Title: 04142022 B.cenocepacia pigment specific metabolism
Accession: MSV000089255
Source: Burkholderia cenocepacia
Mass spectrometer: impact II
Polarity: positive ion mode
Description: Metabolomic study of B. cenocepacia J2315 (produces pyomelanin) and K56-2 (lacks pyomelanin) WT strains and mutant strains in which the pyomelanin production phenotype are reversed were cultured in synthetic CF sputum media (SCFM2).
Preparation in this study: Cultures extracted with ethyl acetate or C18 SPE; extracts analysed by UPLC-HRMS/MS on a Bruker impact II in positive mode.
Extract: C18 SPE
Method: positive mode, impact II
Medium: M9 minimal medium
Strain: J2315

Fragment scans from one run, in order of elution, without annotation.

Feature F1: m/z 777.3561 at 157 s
777.356	100
287.129	39
374.161	18
356.151	6
288.133	4
655.255	4
441.191	4
399.218	3
505.183	3
263.172	2
375.164	2
105.102	2
759.347	2
459.181	2
487.173	2
627.257	2
383.075	2
338.140	2
723.323	2
401.088	1
741.334	1

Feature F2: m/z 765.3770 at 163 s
753.398	100
754.400	36
762.364	14
761.362	10
755.403	8
287.129	7
763.366	7
263.171	6
350.203	6
481.226	6
105.102	4
374.162	4
735.391	3
759.349	3
655.250	3
737.402	3
215.137	2
649.303	2
385.246	2
673.261	2
86.060	2
377.130	2
273.181	2
88.077	1

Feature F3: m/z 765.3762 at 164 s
753.397	100
754.400	36
761.361	12
762.364	12
755.402	9
287.129	8
763.365	7
263.170	7
350.204	5
481.226	4
737.402	4
105.102	3
759.346	3
374.161	3
655.251	3
735.389	3
649.303	2
215.139	2
131.082	2
385.242	1
88.075	1

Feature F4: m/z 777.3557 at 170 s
777.355	100
287.129	42
374.161	18
356.151	6
288.133	5
441.191	4
655.253	4
505.183	3
263.171	3
375.162	2
399.219	2
759.344	2
741.335	2
627.255	2
383.077	2
400.143	2
459.178	2
487.179	2
723.323	1
371.078	1
338.140	1
401.088	1
609.246	1
673.262	1
105.102	1
656.254	1
413.200	1
645.267	1

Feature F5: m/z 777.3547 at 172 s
777.355	100
287.129	41
374.161	19
356.152	7
288.132	6
655.252	4
441.190	4
399.218	3
759.347	3
375.166	3
263.171	3
505.184	2
383.079	2
413.198	2
627.258	2
245.160	2
401.089	2
723.323	2
741.339	1
760.346	1
656.253	1
673.263	1
459.180	1
357.152	1
487.172	1
553.256	1
371.076	1
645.267	1

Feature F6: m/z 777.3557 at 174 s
777.356	100
287.129	36
374.162	17
356.151	6
288.131	4
441.193	4
655.251	3
399.216	3
263.172	3
375.164	2
505.183	2
459.177	2
759.348	2
673.260	2
215.138	2
723.326	2
487.176	2
627.259	2
385.244	1
400.142	1
383.079	1
553.254	1
371.077	1
105.102	1
591.237	1
338.142	1

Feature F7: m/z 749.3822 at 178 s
737.404	100
738.406	37
739.408	8
334.207	8
247.176	7
465.233	6
244.165	4
200.139	3
89.107	3
86.059	3
719.392	2
263.171	2
481.224	2
649.304	2
489.191	2
350.202	2
743.350	2
723.387	2
385.241	2
217.132	2
740.411	2
105.101	2
331.124	1

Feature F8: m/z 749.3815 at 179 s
737.404	100
738.406	36
739.407	10
334.208	9
247.176	7
465.231	7
244.165	3
86.059	2
655.255	2
89.107	2
200.139	2
736.420	2
740.411	2
743.352	2
350.203	2
131.082	2
481.226	2
489.191	2
723.386	2
719.391	2
649.301	1
273.180	1
72.080	1
105.101	1
263.171	1
673.261	1
491.236	1
377.128	1

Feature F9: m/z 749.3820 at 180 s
737.404	100
738.407	37
334.209	11
247.176	9
465.231	9
739.410	8
89.107	4
244.165	3
86.060	3
72.081	3
743.353	3
489.190	3
719.395	2
466.234	2
655.254	2
649.304	2
350.204	2
131.082	2
200.139	2
740.410	2
481.226	2
736.418	2
595.309	2
673.263	2
335.211	1
687.363	1
105.102	1
273.180	1

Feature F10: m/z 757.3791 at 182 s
737.403	100
753.397	65
754.402	44
738.406	42
755.403	25
757.376	16
287.129	12
247.177	11
334.209	9
739.408	8
655.255	7
344.182	6
263.173	6
465.230	5
743.352	5
360.197	5
481.223	5
489.191	5
673.263	5
385.242	5
374.162	5
350.203	4
131.082	4
105.102	4
687.362	4
70.065	4
215.139	3
185.092	3

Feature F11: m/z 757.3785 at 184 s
737.405	100
753.398	59
738.406	41
754.399	39
755.404	24
757.373	17
247.176	11
287.129	11
334.207	8
344.182	8
743.349	8
739.409	8
655.251	7
489.188	6
185.092	6
465.233	6
360.195	5
131.082	5
385.245	5
374.161	5
157.096	5
350.202	5
656.252	5
86.059	4
105.102	4
263.172	4
89.107	4
70.065	4

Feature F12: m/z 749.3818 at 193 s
737.404	100
738.407	36
739.410	8
334.209	7
465.231	7
247.176	5
244.166	2
743.351	2
655.253	2
719.396	2
649.306	2
489.189	2
740.408	1
335.212	1
466.232	1
747.361	1
89.107	1
725.342	1
673.262	1
131.082	1
687.364	1
200.139	1
744.348	1
595.307	1

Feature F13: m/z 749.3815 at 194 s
737.404	100
738.407	35
334.209	11
465.230	9
739.408	8
247.176	8
244.165	3
89.107	3
743.350	2
489.190	2
655.255	2
719.395	2
86.060	2
466.234	2
749.383	2
649.305	2
335.211	2
200.138	2
377.131	2
131.081	2
72.080	1
687.361	1
673.262	1
747.358	1
515.316	1
441.194	1
740.415	1
595.305	1

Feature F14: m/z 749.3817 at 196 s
737.403	100
738.406	36
334.208	11
739.409	9
465.231	8
247.176	8
244.165	3
89.107	3
489.188	2
719.393	2
655.251	2
72.081	2
466.233	2
743.353	2
649.304	2
749.384	2
200.139	2
335.211	1
86.060	1
740.413	1
595.305	1
747.360	1
687.364	1
404.203	1
131.082	1
491.234	1
725.341	1
560.268	1

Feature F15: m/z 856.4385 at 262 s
856.439	100
284.124	98
397.208	55
369.212	29
643.330	15
186.123	14
496.277	14
285.127	12
155.081	12
398.211	11
256.129	8
214.118	8
468.283	7
247.129	6
300.155	6
644.333	5
370.215	5
213.159	5
70.065	4
243.133	3
383.193	3
497.279	3
399.218	3
301.151	3
469.286	2
185.165	2
610.321	2
215.139	2

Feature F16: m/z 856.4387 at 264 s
284.124	100
856.440	94
397.208	57
369.213	27
186.123	16
643.330	13
496.277	12
285.127	12
155.081	12
398.211	10
256.129	8
214.118	7
468.282	7
300.155	6
247.128	6
644.333	5
370.217	5
213.159	4
70.065	4
399.220	4
383.193	3
243.133	3
497.279	3
301.153	3
185.165	3
72.080	2
229.154	2
610.320	2

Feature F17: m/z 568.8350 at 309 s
230.113	100
568.837	26
70.065	20
226.118	18
468.246	13
231.116	10
339.202	10
213.087	9
129.102	6
133.060	5
86.096	4
228.170	4
329.181	4
72.081	3
198.124	3
243.135	3
469.249	3
84.081	2
227.121	2
115.086	2
340.205	2
440.251	2
356.219	1
183.149	1
502.810	1
232.118	1
454.284	1
197.128	1

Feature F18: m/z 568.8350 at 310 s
230.113	100
568.837	26
70.065	19
226.118	19
468.246	13
231.116	11
339.203	9
213.087	9
129.102	6
133.060	5
86.096	4
228.170	4
329.181	3
243.135	3
72.081	3
198.124	3
469.249	3
84.081	2
115.086	2
227.121	2
340.205	2
440.250	2
356.220	1
183.149	1
454.285	1
371.192	1
502.811	1
232.118	1

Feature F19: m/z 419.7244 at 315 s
230.113	100
70.065	58
155.081	28
217.133	16
365.218	14
183.149	13
231.116	11
245.128	10
213.087	9
337.223	8
127.086	6
133.060	5
252.134	5
120.081	4
240.170	4
86.096	3
366.222	3
399.202	3
71.068	3
156.084	2
218.136	2
246.132	2
138.128	2
338.225	1
184.152	1
232.118	1
302.150	1
214.089	1

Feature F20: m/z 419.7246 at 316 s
230.113	100
70.065	53
155.081	26
365.218	15
217.133	15
183.148	11
231.116	10
245.128	9
213.087	9
337.223	8
127.086	5
133.060	5
252.134	4
240.170	4
120.080	4
86.096	3
399.202	3
71.068	3
366.221	3
218.137	3
338.226	2
156.084	2
138.127	2
246.130	1
302.151	1
232.119	1
116.070	1
184.151	1

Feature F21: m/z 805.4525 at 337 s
229.154	100
530.297	77
531.301	23
155.081	13
230.157	11
302.150	10
376.221	6
532.303	5
127.086	4
70.065	3
308.197	3
399.203	3
274.155	3
245.125	2
120.080	2
638.352	2
284.141	2
228.133	2
303.152	1
409.245	1
377.225	1
231.161	1
156.085	1
527.282	1
215.139	1
217.133	1
200.139	1
537.300	1

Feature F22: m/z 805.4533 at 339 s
229.154	100
530.297	83
531.301	24
230.157	14
155.081	13
302.149	9
376.224	7
532.302	5
127.086	4
70.065	3
308.197	3
120.080	3
245.117	3
399.203	3
274.155	2
638.352	2
303.153	2
215.139	2
409.245	2
284.140	2
377.227	2
228.133	1
217.132	1
325.187	1
231.159	1
156.084	1
200.140	1
537.300	1

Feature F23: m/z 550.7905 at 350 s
230.113	100
70.065	32
136.075	17
183.149	16
229.154	13
155.081	13
337.223	12
231.116	12
263.139	11
275.196	11
235.143	11
245.128	10
217.132	10
550.791	10
213.087	7
211.143	7
252.133	7
419.727	6
365.219	6
133.061	5
86.096	5
240.169	4
72.080	4
116.070	4
507.260	3
360.192	3
338.227	3
131.080	2

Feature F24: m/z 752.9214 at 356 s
215.139	100
653.361	54
752.920	44
340.161	27
226.119	19
654.364	17
453.246	14
70.065	14
316.187	13
216.143	11
360.193	9
751.370	9
229.155	8
638.350	7
425.251	7
230.113	7
409.243	5
173.129	5
244.129	5
341.165	4
537.302	4
744.415	4
545.292	4
454.250	4
217.137	4
655.372	4
522.267	4
263.139	4

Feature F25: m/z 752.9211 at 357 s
215.139	100
653.362	56
752.921	47
340.162	28
654.366	20
226.118	17
453.246	17
316.187	14
70.065	11
216.142	10
425.252	8
638.353	7
230.113	6
360.192	6
545.290	5
308.198	5
751.376	5
341.164	4
229.155	4
409.246	4
173.128	4
357.188	4
454.248	4
537.305	4
540.277	3
522.267	3
655.368	3
635.351	3

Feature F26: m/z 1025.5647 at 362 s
1025.564	100
583.323	39
827.428	37
455.265	20
828.431	18
342.180	15
584.327	13
245.113	10
781.459	9
472.291	6
355.161	6
486.270	5
555.330	5
456.268	5
682.393	5
782.462	4
829.434	4
427.270	4
373.171	4
199.143	4
653.402	3
356.146	3
343.184	3
585.331	3
70.065	2
359.207	2
554.333	2
296.197	2

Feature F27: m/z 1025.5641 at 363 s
1025.566	100
583.324	62
827.431	47
455.265	26
828.433	22
584.328	20
342.181	20
245.113	13
781.462	12
472.292	9
555.331	8
486.270	8
355.161	7
682.393	7
456.268	7
427.271	6
782.465	5
653.403	5
199.144	5
829.436	5
373.172	5
70.065	5
356.146	4
585.332	4
554.334	4
343.184	4
654.404	3
359.209	3

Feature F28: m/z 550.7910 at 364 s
230.113	100
70.065	31
183.149	17
136.075	16
229.154	13
337.223	13
155.081	11
263.138	11
235.144	10
231.115	10
217.133	9
245.128	9
213.087	8
211.144	8
419.726	7
550.790	7
252.134	6
365.218	6
133.061	5
507.260	4
86.097	3
240.170	3
420.227	3
72.081	3
338.226	2
360.192	2
399.203	2
236.146	2

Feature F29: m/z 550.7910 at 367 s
230.113	100
70.065	31
136.075	17
183.148	16
337.223	14
235.144	12
155.081	12
263.138	11
229.154	11
217.133	10
231.116	9
245.128	9
213.086	8
419.726	7
550.791	7
252.134	7
211.144	7
365.217	6
133.060	5
420.227	4
240.170	4
507.260	3
338.225	3
72.080	3
399.203	3
86.096	2
360.190	2
120.080	2

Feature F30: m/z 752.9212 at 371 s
215.139	100
653.360	42
752.920	41
360.191	25
340.161	24
226.118	17
654.362	17
751.371	15
453.246	14
70.065	13
316.186	12
296.196	11
216.142	10
263.138	8
230.114	7
197.128	5
425.252	5
655.364	5
638.348	5
545.292	5
744.408	4
173.128	4
229.155	4
409.242	4
361.196	4
426.235	4
357.187	4
261.123	4

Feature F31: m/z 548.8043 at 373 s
230.113	100
70.065	28
136.075	16
337.223	15
155.081	13
183.149	12
263.139	12
235.144	11
419.726	10
217.133	10
245.128	9
213.087	9
252.134	8
365.218	7
231.116	5
133.061	4
507.260	4
240.171	4
399.203	3
72.081	3
360.191	3
229.155	2
211.144	2
420.228	2
120.081	2
497.272	2
86.097	1
127.086	1

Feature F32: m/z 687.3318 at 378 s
229.154	100
687.330	39
70.065	26
440.250	23
217.082	20
212.103	16
230.157	11
288.119	11
167.081	8
534.219	7
441.253	6
309.145	5
185.092	5
619.272	5
189.087	5
86.096	4
183.149	4
184.107	4
678.823	4
343.198	4
230.112	3
679.320	3
195.076	3
314.150	2
332.159	2
535.222	2
120.081	2
678.326	2

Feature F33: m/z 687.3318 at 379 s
229.154	100
687.331	49
440.250	29
70.065	22
217.082	19
212.102	17
230.157	12
288.119	11
534.220	7
167.081	7
441.253	6
678.823	6
619.273	5
309.146	5
343.197	5
184.107	4
189.087	4
86.096	4
183.149	4
185.091	3
678.326	3
679.320	3
314.149	3
230.113	2
195.077	2
326.171	2
120.080	2
516.209	2

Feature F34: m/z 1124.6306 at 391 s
1124.635	100
926.497	32
583.325	29
927.499	17
781.459	13
455.265	12
344.181	12
584.328	10
342.181	10
472.240	7
782.465	6
928.503	4
454.230	4
653.403	4
472.290	3
682.391	3
456.269	3
555.330	3
199.144	2
455.218	2
585.330	2
296.197	2
486.272	2
345.185	2
359.209	2
343.185	2
427.270	2
229.119	2

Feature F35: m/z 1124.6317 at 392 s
1124.635	100
926.497	32
583.324	27
927.500	17
781.461	14
344.182	10
455.264	10
342.181	9
584.328	9
782.462	6
472.241	5
928.504	4
454.230	4
653.403	3
682.393	3
472.290	3
456.267	3
555.330	3
199.143	3
486.271	2
455.220	2
585.328	2
343.183	2
229.118	2
359.207	2
296.197	2
554.332	2
473.243	2

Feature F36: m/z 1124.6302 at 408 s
1124.634	100
926.496	30
583.324	27
927.500	14
781.459	12
344.181	12
455.265	11
342.181	9
584.327	9
782.463	6
472.241	5
928.501	4
454.228	4
653.401	3
472.291	3
456.268	3
682.391	3
555.331	3
199.143	2
296.197	2
486.271	2
455.218	2
345.185	2
585.327	2
427.268	2
229.119	2
343.185	2
70.065	2

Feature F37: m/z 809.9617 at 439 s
360.191	100
263.139	21
809.963	20
361.195	20
200.139	4
244.130	4
70.066	4
459.261	3
264.142	3
215.138	3
228.135	2
72.081	2
308.197	2
229.153	2
362.198	2
169.133	2
195.113	2
197.128	2
638.351	1
409.246	1

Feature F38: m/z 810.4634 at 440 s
360.191	100
263.138	23
361.195	22
810.463	18
70.065	5
459.260	4
264.142	4
200.140	3
362.197	3
228.134	3
215.139	2
244.128	2
308.196	2
195.113	2
72.081	2
197.127	1
229.154	1
638.349	1
126.055	1

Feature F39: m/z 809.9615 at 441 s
360.191	100
263.139	21
361.195	21
809.962	19
70.065	4
459.262	4
200.139	3
228.134	3
264.142	3
362.199	3
197.128	2
215.139	2
308.197	2
195.112	2
638.348	2
126.054	2
72.080	1
229.154	1
244.128	1
409.246	1

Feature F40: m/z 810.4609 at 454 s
360.192	100
263.139	29
810.462	24
361.196	21
229.154	6
245.113	5
264.142	5
807.945	4
362.199	4
200.139	4
459.259	4
70.065	4
72.081	3

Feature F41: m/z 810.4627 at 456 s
360.191	100
810.460	25
361.195	24
263.138	24
70.065	9
245.114	8
229.154	7
200.138	6
807.944	5
696.390	4
264.143	4

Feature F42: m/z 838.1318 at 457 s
245.113	100
838.132	56
246.116	12
583.325	11
653.361	9
70.065	8
340.163	8
827.428	8
453.244	5
229.153	5
101.071	5
86.096	4

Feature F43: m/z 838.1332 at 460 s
245.113	100
838.133	53
246.116	13
70.065	10
583.322	9
653.362	8
827.428	8
340.161	7
453.247	6
342.180	5
86.097	5
455.265	4
828.430	4
296.196	3
229.152	3
226.118	3
584.325	3
197.129	3
101.071	3
230.112	3
173.129	3
148.060	2
120.081	2
84.044	2

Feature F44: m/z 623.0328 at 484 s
623.031	100
540.006	75
477.988	37
558.018	36
393.970	34
475.994	29
413.975	26
331.954	25
455.988	23
415.973	19
351.960	19
353.955	13
289.943	12
291.940	11
269.934	11
229.155	11
373.964	10
287.947	9
367.136	9
457.982	9
70.066	8
267.941	7
411.982	7

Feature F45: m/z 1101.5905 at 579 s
734.396	100
735.399	38
145.097	18
214.118	15
139.050	10
736.401	9
197.092	9
335.134	7
266.114	5
128.070	4
452.265	4
283.140	4
737.413	2
215.120	2
196.108	2
590.306	1
146.100	1
70.029	1
208.072	1
330.244	1

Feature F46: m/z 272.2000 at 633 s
272.200	100
270.185	31
159.068	26
184.075	14
172.075	11
185.082	10
173.081	5
160.071	4
186.089	4
168.079	2
171.102	1
198.091	1

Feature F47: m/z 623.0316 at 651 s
623.031	100
540.006	72
477.990	43
558.018	37
393.971	35
475.994	30
455.986	30
413.977	27
331.953	26
289.944	19
415.972	18
351.959	18
269.937	12
274.933	11
125.991	10
311.946	10
333.951	9
353.956	9
291.938	8
457.983	8
329.956	8
541.006	8
352.946	8
309.952	8
349.963	7
292.923	7

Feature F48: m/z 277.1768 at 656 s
277.178	100
149.024	15
144.045	10
136.022	5

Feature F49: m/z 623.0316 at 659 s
623.033	100
540.006	73
393.971	38
477.989	38
558.016	29
413.978	25
475.994	24
455.987	23
331.954	22
415.972	19
289.944	16
351.960	15
269.937	13
281.100	11
541.009	11
125.992	11
290.927	10
353.956	9
373.963	8
457.981	8
329.956	8
395.966	8
311.947	8
367.135	7
248.981	7
287.948	6
274.931	6

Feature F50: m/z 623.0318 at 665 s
623.031	100
540.005	79
393.970	42
477.989	39
455.988	33
475.994	33
331.954	30
558.015	29
415.971	25
413.978	24
351.959	22
289.943	16
269.936	15
290.929	14
291.938	12
541.008	12
457.986	11
373.964	10
329.959	9
281.099	9
324.225	9
311.943	9
186.963	8
248.980	8
125.992	8

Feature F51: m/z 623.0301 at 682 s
623.032	100
540.007	86
477.990	44
393.971	42
475.995	32
455.989	25
558.018	25
331.953	24
413.978	22
351.959	18
415.974	17
289.945	17
125.992	15
269.936	13
373.963	11
353.956	11
291.938	11
290.926	10
311.949	10
457.987	9
329.958	9
333.951	9
309.955	8
186.965	7
292.922	7
